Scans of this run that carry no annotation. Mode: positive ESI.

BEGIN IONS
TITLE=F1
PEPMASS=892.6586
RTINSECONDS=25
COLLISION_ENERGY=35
122.9004 630
133.0857 555
180.0974 561
194.1043 702
241.2150 999
247.9312 759
378.9018 850
END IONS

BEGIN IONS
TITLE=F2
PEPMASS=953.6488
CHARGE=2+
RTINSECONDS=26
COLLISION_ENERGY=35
156.8232 60
158.8068 60
173.4541 258
173.4637 999
180.8004 65
185.2889 65
190.6754 68
200.0533 66
200.4322 59
218.2883 62
221.5625 61
328.9435 67
539.7589 70
920.4666 71
958.0384 67
1650.8748 88
1822.7089 93
1883.7858 77
END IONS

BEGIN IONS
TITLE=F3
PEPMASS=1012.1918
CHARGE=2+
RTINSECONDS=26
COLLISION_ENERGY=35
173.4634 999
220.7942 72
261.5553 88
358.1063 81
418.5776 99
533.6320 83
534.2164 82
867.0032 96
1767.7162 94
1918.9905 141
1934.4230 100
END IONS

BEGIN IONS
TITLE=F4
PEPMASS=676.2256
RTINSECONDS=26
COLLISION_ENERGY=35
89.0594 892
133.0857 960
219.7846 999
246.7786 735
641.3741 842
END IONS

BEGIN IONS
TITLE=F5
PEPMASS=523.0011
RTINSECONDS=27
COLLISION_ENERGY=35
89.0595 999
118.9568 515
150.8088 515
153.8159 553
186.0893 489
216.8038 443
408.3062 503
518.4025 532
END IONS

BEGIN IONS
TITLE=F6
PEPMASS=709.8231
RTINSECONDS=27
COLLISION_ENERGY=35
87.0444 441
89.0602 999
124.1010 321
133.0861 663
137.0216 320
177.1130 374
188.9305 380
222.8361 339
252.8177 359
346.9175 353
395.2559 328
398.0526 334
496.2717 436
602.4035 398
608.3955 405
664.4652 662
END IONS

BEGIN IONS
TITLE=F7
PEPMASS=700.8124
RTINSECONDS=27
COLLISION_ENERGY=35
84.0371 260
89.0601 999
102.0302 300
133.0867 932
160.1374 311
165.9197 310
177.1132 539
216.7590 301
313.2660 319
455.8335 336
506.5931 294
683.5362 324
END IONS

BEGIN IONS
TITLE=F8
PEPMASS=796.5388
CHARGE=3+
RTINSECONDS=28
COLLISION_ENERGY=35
173.4546 152
173.4637 824
194.5956 91
206.6960 103
212.3223 92
227.2002 233
229.4843 86
249.7281 101
262.7949 96
266.6844 106
279.5680 105
280.4047 102
298.3217 119
326.1523 89
338.7163 108
508.1135 112
796.5427 999
1301.1233 129
END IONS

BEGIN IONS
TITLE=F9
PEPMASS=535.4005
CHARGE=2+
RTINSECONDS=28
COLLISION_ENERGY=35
102.0674 137
102.4816 108
103.7422 113
123.1742 155
123.8197 148
133.0857 999
173.4557 382
173.4647 868
177.1118 699
186.1550 171
203.8675 221
212.5383 201
221.1380 337
265.1626 234
401.5988 227
728.1872 222
830.5579 229
965.1275 235
END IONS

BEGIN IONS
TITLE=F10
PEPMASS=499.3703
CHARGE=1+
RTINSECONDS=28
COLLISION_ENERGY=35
89.0595 999
100.8857 487
133.0858 694
149.0484 354
164.9205 635
208.8390 340
236.9375 339
237.8745 372
288.9659 388
294.8780 717
309.2193 380
333.7053 323
349.7157 352
350.8134 330
END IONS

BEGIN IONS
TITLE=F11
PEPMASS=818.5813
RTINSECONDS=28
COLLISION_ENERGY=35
89.0595 574
94.0409 306
124.9497 478
133.0859 999
149.9066 543
199.1496 487
217.1437 608
234.8716 637
283.7147 680
381.3949 730
407.7742 563
END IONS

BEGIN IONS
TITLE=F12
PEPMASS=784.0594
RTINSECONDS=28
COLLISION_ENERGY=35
87.0437 484
89.0595 409
133.0855 570
138.0042 599
144.9942 571
147.1589 637
153.9368 699
177.1129 796
253.0926 819
259.7504 790
373.1483 870
463.6706 999
479.7565 907
596.7379 859
779.3784 846
END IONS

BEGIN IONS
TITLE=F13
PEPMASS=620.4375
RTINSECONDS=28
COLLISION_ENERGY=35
89.0594 312
133.0854 211
165.0907 92
187.2146 79
209.1165 117
233.1891 147
277.2162 192
287.7566 79
291.0607 95
374.8536 81
450.8543 94
487.6770 79
508.0583 86
584.8065 102
589.0181 94
603.4106 226
620.4403 999
END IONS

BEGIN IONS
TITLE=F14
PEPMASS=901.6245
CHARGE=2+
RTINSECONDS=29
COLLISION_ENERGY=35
146.3912 50
166.8032 50
171.0643 61
173.4605 999
179.2948 77
190.4686 63
238.5911 65
239.1456 61
323.6930 69
353.0887 65
376.5128 76
560.3506 75
603.5344 73
716.1636 74
986.6657 73
999.8704 84
1476.5089 87
END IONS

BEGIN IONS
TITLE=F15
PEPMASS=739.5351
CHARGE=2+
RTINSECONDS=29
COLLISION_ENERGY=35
133.0857 55
136.7371 48
137.6470 52
142.1125 57
153.0442 52
170.1751 64
173.4603 999
177.1119 61
284.9114 68
391.1290 74
398.6013 68
438.9763 78
552.1852 87
581.9418 74
END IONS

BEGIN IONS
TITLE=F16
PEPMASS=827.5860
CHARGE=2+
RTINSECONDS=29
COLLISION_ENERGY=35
171.0180 134
173.4606 999
255.7197 135
405.8085 149
829.9126 166
914.8423 205
END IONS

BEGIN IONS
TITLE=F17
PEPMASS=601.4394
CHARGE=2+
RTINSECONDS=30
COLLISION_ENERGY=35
133.0857 888
173.4557 891
173.4654 999
177.1116 164
186.6026 163
199.6270 204
238.2225 161
239.4725 156
268.3160 184
296.4570 158
342.7787 166
410.5118 159
416.2570 221
417.2597 219
533.0582 172
887.8002 203
945.6592 185
962.6260 176
END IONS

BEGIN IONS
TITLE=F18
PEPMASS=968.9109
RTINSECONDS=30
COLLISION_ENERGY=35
123.0446 522
123.8632 398
133.0855 999
186.1577 450
283.3150 475
378.6609 542
END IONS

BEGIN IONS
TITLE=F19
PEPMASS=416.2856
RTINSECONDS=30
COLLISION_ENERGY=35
89.0597 999
107.0190 848
232.2390 867
347.9869 883
371.2283 992
END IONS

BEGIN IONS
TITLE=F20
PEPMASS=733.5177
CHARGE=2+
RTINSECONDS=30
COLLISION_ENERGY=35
131.5483 84
133.0859 92
135.9318 74
140.7915 66
143.9843 67
156.4912 78
173.4610 999
240.4468 85
243.0808 86
363.3058 93
401.9227 91
419.5840 87
810.0778 98
894.1919 117
END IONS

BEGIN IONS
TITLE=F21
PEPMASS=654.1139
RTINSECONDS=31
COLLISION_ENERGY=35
80.9967 760
89.0598 999
102.0413 666
133.0858 797
162.1713 723
167.0126 722
275.3151 765
297.3066 750
END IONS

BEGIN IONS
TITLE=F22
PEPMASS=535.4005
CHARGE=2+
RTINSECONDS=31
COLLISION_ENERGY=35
125.3412 73
133.0856 499
159.7544 77
173.4604 999
177.1118 272
187.2191 80
274.8956 108
301.0689 101
312.2552 103
329.3438 87
406.7514 123
412.0375 95
445.0740 99
479.6090 94
739.4470 99
777.9518 119
844.7130 98
864.3728 101
END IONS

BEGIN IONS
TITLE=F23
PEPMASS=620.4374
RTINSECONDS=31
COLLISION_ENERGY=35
88.9165 170
89.0594 524
133.0856 320
211.0383 139
262.2864 153
277.2159 481
463.2256 147
528.2927 150
603.4096 395
620.4412 999
END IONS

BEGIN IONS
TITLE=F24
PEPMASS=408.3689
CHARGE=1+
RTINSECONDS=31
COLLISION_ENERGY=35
71.0455 378
80.9478 453
87.9905 426
89.0595 599
130.8293 420
136.0522 389
177.8661 408
182.9799 432
195.1223 999
206.1213 359
343.9734 371
END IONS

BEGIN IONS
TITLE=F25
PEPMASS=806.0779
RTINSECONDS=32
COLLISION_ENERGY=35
89.0595 999
133.0859 721
135.8807 593
205.8800 688
223.1992 785
230.0571 778
231.9218 682
END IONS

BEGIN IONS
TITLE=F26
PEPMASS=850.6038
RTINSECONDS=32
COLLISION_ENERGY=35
89.0595 888
121.1593 620
137.1241 615
142.0361 734
148.0326 652
171.0870 725
250.0733 914
263.0815 742
265.3229 792
309.6719 800
348.1686 913
359.2220 861
368.0500 999
371.9396 917
390.2820 830
461.4289 760
END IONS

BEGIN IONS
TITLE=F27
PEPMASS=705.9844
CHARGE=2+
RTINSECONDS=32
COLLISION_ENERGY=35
168.9538 64
173.0755 65
173.4619 999
175.2619 64
177.1116 62
183.4429 61
230.7168 70
235.6600 67
264.0964 70
360.1152 77
496.7778 81
509.5937 70
541.7386 86
619.2916 72
794.8702 68
975.3421 82
1134.4574 76
1365.9038 133
END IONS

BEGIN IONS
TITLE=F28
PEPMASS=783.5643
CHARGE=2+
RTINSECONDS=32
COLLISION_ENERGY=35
133.0859 110
147.3328 114
147.3407 188
147.3499 209
147.3604 477
147.3697 198
147.3802 168
147.7587 114
149.3152 109
172.0700 113
173.4621 999
238.0194 148
254.0054 138
293.3739 140
362.2976 151
696.9326 175
735.8221 140
865.1169 169
END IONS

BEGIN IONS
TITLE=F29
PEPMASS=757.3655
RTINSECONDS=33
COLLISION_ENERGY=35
87.9831 501
89.0595 857
108.9415 500
109.8946 599
110.0097 562
121.8910 646
133.0853 846
177.1120 886
535.1430 999
END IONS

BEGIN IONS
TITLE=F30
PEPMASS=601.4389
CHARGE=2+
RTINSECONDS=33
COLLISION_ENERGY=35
115.5258 89
119.3853 90
122.0380 119
133.0857 629
134.0893 131
161.1510 125
173.4538 295
173.4631 999
177.1114 203
245.4330 125
285.3664 139
403.9261 148
544.3024 156
585.4501 184
953.7216 152
END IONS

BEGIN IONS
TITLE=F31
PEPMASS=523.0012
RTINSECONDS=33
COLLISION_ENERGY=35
73.0706 417
89.0594 999
133.0856 819
145.9347 480
265.9980 489
304.8312 591
345.3376 499
END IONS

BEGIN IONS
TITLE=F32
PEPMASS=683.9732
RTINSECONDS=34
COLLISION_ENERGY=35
89.0595 999
130.8302 386
133.0857 454
138.0093 325
161.8562 307
174.1976 347
280.8618 434
312.2887 359
528.6177 342
611.7700 374
618.1041 425
END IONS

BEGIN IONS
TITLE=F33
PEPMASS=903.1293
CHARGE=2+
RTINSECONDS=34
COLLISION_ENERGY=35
147.3340 160
147.3447 225
147.3535 541
147.3640 332
147.3748 165
147.3827 220
156.7709 146
173.4577 999
173.4670 257
186.3008 138
222.0466 155
264.5167 153
297.7535 172
328.9465 174
850.7606 202
903.1300 207
1103.7249 239
1345.4756 223
END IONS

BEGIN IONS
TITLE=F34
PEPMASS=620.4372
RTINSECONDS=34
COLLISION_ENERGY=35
81.9653 162
89.0596 336
90.9964 128
97.9587 134
121.0646 207
133.0858 341
147.0799 202
177.1120 193
233.1888 204
277.2169 221
355.3831 140
491.2857 183
517.4670 155
603.4086 455
620.4407 999
END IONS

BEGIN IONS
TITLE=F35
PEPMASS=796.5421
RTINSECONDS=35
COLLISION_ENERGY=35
89.0593 140
91.0847 110
105.9171 104
133.0854 156
154.1778 155
175.7986 136
183.2174 154
208.2212 175
272.8160 178
303.8972 209
343.2038 162
712.2027 198
796.5435 999
END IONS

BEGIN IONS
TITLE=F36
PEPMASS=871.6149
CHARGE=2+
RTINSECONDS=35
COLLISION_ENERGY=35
157.9589 56
164.9728 54
173.4626 999
195.4193 68
203.5234 63
268.5997 71
286.7265 67
604.2449 77
605.0788 95
768.7308 82
1016.7740 112
1388.2448 79
END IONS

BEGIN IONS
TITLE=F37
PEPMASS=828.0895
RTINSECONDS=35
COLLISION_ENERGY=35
89.0595 910
101.1093 496
117.8904 533
124.1427 574
156.8856 669
176.9603 793
260.1955 962
302.2466 902
368.1174 942
373.8208 999
526.1613 911
END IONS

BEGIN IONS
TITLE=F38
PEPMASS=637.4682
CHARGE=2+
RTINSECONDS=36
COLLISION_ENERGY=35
119.0442 51
121.8154 47
133.0854 95
173.4615 999
177.1122 97
185.0380 68
225.9608 68
246.6945 79
305.0467 78
466.4124 77
556.5704 100
956.2388 87
979.8975 84
END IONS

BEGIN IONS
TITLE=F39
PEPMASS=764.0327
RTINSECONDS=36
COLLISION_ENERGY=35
89.0596 506
90.0033 397
94.9805 451
105.9908 616
147.9016 714
279.8201 840
401.8018 811
547.4407 874
554.0233 964
650.2010 977
663.6581 999
END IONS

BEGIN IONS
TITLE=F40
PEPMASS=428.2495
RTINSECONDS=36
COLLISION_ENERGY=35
81.9451 835
159.9502 913
244.9575 909
281.2654 822
309.8022 999
397.8764 888
END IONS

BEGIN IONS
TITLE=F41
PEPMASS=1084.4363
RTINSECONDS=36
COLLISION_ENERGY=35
116.0577 476
123.1315 520
196.1984 748
229.2766 837
240.9517 866
461.3641 999
499.0179 832
529.7958 875
703.5927 926
END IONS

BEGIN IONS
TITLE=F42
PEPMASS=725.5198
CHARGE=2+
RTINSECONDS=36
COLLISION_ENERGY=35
130.9668 46
133.0857 133
142.4635 47
145.0447 49
150.8172 51
164.3067 59
173.4541 179
173.4635 999
189.1774 60
358.8018 61
363.5648 70
375.5078 66
548.8607 74
606.8603 73
772.0280 83
813.8091 80
874.0060 83
END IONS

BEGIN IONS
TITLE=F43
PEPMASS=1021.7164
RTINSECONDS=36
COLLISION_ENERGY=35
155.1292 717
158.1814 851
159.8364 747
265.9940 795
309.3239 795
454.8478 999
487.0222 909
567.7864 871
END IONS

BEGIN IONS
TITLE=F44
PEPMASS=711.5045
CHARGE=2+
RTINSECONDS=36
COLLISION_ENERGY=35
133.0855 377
139.4160 195
151.9743 187
166.8833 207
173.4561 705
173.4655 999
236.2104 260
239.8258 281
412.2025 294
432.1884 264
620.2985 317
END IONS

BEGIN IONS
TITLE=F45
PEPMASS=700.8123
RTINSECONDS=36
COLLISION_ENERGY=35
87.0443 259
89.0602 999
94.9264 179
133.0867 702
177.1128 215
318.9736 214
633.7209 184
642.8864 195
END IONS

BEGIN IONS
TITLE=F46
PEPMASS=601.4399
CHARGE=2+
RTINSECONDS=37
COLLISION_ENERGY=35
131.4597 126
133.0856 806
141.6300 136
159.1471 156
173.4558 808
173.4652 999
177.1121 381
183.3096 173
195.1276 171
221.1378 178
244.0252 185
305.1210 190
330.4898 178
358.9072 191
417.2582 195
585.4448 257
654.5099 181
1147.7156 189
END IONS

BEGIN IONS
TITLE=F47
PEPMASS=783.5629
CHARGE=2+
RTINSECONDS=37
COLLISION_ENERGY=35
143.1026 135
157.3413 130
173.4546 198
173.4636 999
192.4673 161
193.8904 178
243.8862 147
302.2063 187
383.4548 188
392.2271 199
434.8348 162
438.4297 189
643.6583 190
680.6304 187
793.7729 195
1048.0298 188
1250.8983 211
END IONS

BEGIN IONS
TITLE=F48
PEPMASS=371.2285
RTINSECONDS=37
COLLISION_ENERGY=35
61.9255 592
73.0090 564
81.0253 621
90.9734 665
114.9041 665
127.1449 634
129.0546 579
147.0651 999
164.9196 762
332.8394 600
END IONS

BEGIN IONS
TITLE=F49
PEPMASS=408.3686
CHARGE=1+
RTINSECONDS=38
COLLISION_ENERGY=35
71.0854 478
82.9981 389
89.0595 770
89.0894 355
195.1227 999
200.8642 369
298.9955 393
334.9758 393
392.3477 409
END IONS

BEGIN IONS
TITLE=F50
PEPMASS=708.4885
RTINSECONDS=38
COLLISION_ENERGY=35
89.0599 167
133.0863 227
244.0256 86
275.0736 94
281.2961 89
297.0207 90
374.8317 89
439.2039 214
495.2697 999
506.7795 100
551.3318 311
607.3942 327
663.4584 332
708.4983 607
END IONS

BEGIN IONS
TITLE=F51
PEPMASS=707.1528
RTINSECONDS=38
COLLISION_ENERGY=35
103.9390 889
206.1560 870
439.7448 999
476.6905 908
END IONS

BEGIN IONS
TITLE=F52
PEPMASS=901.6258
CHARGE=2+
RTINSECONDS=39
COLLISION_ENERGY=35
152.5329 89
164.6240 87
164.7864 104
171.7145 96
173.4613 999
175.7458 120
184.8248 101
269.8737 126
314.3084 114
603.5325 203
1632.5623 123
1650.1265 120
1650.3909 185
END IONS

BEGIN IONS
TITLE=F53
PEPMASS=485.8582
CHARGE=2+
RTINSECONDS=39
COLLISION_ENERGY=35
122.5544 95
127.1532 65
133.0858 96
138.2954 74
146.7712 68
168.6041 77
169.7324 73
173.4632 999
184.4892 77
272.1852 90
273.0309 84
277.3842 101
337.5408 107
421.3463 100
775.8670 115
784.7208 104
953.9926 97
962.0760 107
END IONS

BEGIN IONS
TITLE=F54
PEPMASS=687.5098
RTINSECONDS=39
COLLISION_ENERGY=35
89.0595 999
101.9009 390
115.1385 457
133.0856 757
276.0896 502
338.6645 423
348.8332 489
500.1747 432
END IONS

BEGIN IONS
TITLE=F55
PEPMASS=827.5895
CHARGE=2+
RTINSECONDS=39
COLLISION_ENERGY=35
152.6067 115
173.4559 966
173.4655 999
263.4597 131
340.8036 140
584.6540 181
997.1307 160
1056.3881 185
END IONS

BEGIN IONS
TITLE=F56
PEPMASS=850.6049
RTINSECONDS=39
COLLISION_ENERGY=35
89.0596 568
92.1014 363
103.9849 366
105.8884 443
130.9235 566
220.8473 726
293.1325 731
400.7814 930
433.7555 726
701.2369 698
790.5550 999
846.2944 810
END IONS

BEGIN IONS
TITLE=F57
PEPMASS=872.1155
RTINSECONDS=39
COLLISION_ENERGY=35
97.1019 520
103.0733 435
115.9768 579
119.9637 552
120.0604 518
157.9034 655
166.0439 706
181.1778 748
193.8322 783
223.7833 901
234.2849 838
379.2624 999
405.8142 831
648.3047 941
END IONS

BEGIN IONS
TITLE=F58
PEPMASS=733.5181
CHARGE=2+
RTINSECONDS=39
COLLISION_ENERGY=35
133.0853 170
134.9230 119
147.3363 199
147.3463 180
147.3560 414
147.3654 218
147.3769 205
147.3840 159
147.7639 110
167.3645 112
173.4597 999
193.6303 139
220.4636 119
329.4395 127
360.9358 149
735.5574 170
1072.0981 162
1217.0914 170
END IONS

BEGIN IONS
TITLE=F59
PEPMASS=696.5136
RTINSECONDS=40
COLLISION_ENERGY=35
89.0593 999
92.9038 510
141.0483 500
278.9302 571
339.1683 676
475.7981 541
END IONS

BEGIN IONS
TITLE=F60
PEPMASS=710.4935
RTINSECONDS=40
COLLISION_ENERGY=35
86.1034 356
87.0443 614
87.8945 437
89.0600 999
133.0862 636
168.1550 388
234.1716 429
503.3288 425
END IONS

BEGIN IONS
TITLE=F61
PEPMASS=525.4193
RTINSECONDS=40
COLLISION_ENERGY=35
80.1123 252
89.0595 999
133.0856 466
164.9203 597
204.9932 252
267.1759 268
306.8517 478
408.1026 278
END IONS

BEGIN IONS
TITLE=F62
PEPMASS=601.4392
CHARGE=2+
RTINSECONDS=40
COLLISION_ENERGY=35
121.4924 50
122.7614 46
123.6836 47
126.8448 47
128.2023 50
133.0856 227
173.4607 999
177.1119 144
205.0243 57
206.3950 66
210.8375 61
237.2846 66
399.6750 63
455.5015 81
1008.7373 78
1087.8400 78
1093.3835 71
1107.1143 75
END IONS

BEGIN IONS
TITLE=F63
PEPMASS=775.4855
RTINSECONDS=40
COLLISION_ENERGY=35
87.0439 277
89.0594 430
104.1195 312
133.0855 999
163.8852 473
187.7713 498
254.7323 575
275.2018 624
311.8691 591
329.7933 674
431.1829 549
438.7744 558
484.9080 563
491.0223 718
678.9939 576
END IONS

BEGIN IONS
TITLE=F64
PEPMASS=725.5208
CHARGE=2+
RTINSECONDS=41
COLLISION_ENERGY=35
133.0856 192
149.7885 106
167.6028 113
171.0460 116
173.4558 831
173.4654 999
222.4046 130
223.5657 128
224.4331 156
300.5054 135
358.7995 145
409.1793 140
441.1617 179
527.6151 165
649.7761 152
727.0245 208
932.5640 196
1409.9274 192
END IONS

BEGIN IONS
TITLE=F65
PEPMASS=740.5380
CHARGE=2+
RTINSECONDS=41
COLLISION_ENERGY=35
127.1309 109
133.0857 92
141.6489 103
142.0925 87
152.9980 101
161.7865 103
166.5780 100
173.4548 334
173.4641 999
232.5781 119
457.8748 134
642.3083 138
665.8260 150
1211.8287 149
1321.1514 147
END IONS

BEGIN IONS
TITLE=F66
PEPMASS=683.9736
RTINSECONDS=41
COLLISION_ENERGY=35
89.0595 999
133.0857 784
176.1599 659
211.8841 566
224.2384 541
254.3205 521
277.2375 477
465.6503 537
END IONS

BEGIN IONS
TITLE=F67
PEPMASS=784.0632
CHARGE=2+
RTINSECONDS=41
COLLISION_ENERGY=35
150.6480 90
173.4613 999
183.6167 92
188.0131 100
190.4071 99
194.7590 97
205.6548 94
213.7382 91
232.1711 96
257.1020 123
272.4070 109
273.5258 98
310.7045 105
323.0781 112
531.9429 106
612.7115 135
911.6860 141
1321.9341 122
END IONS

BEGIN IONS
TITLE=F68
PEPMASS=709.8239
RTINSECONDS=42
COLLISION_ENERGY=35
89.0601 999
133.0862 595
217.7579 287
340.2405 304
383.1433 314
608.3972 415
END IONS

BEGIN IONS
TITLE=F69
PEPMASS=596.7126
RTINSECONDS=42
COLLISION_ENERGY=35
89.0596 999
133.0856 489
147.8899 417
468.1416 428
END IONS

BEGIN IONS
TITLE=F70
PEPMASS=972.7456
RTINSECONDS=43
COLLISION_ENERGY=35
111.8816 719
275.8909 933
296.3133 896
342.4121 855
356.1858 956
612.6938 850
639.5207 967
700.1633 872
904.7277 999
944.3057 921
END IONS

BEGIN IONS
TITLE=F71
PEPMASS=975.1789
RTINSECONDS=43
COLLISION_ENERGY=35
97.0764 53
98.2406 62
99.6266 68
103.2946 60
105.4088 65
136.6958 87
148.3909 85
173.4575 999
173.4667 368
201.4514 104
294.3047 111
646.4180 150
END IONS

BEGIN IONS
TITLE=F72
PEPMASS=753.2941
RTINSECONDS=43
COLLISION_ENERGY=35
89.0596 585
107.9583 640
117.0908 542
232.8812 796
309.0801 850
311.1232 761
431.8860 874
453.4146 792
493.4410 999
670.1617 860
END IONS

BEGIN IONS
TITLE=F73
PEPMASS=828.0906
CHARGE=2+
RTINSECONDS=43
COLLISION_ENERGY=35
173.4543 303
173.4638 999
221.0292 75
274.9612 72
291.7704 81
351.6965 71
360.4438 70
470.6840 72
500.0411 79
511.9908 87
521.2778 83
550.5068 78
671.1313 78
925.7880 94
936.2725 83
953.9319 76
954.1013 97
1610.1095 89
END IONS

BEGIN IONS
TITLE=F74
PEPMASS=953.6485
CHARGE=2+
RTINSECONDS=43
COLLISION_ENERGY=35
168.0673 95
173.4623 999
174.6643 114
183.2080 95
190.6565 101
193.8710 121
206.4774 103
319.2496 122
344.1995 115
643.2996 108
1636.4727 124
END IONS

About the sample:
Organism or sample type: Homo sapiens
MS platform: Obitrap ID-X Tribrid
Time: 2-10 days (fresh, pre-placement)
Method: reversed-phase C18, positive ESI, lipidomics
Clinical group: deceased body donor
Decomposition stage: Fresh
Material: tibial bone
Study: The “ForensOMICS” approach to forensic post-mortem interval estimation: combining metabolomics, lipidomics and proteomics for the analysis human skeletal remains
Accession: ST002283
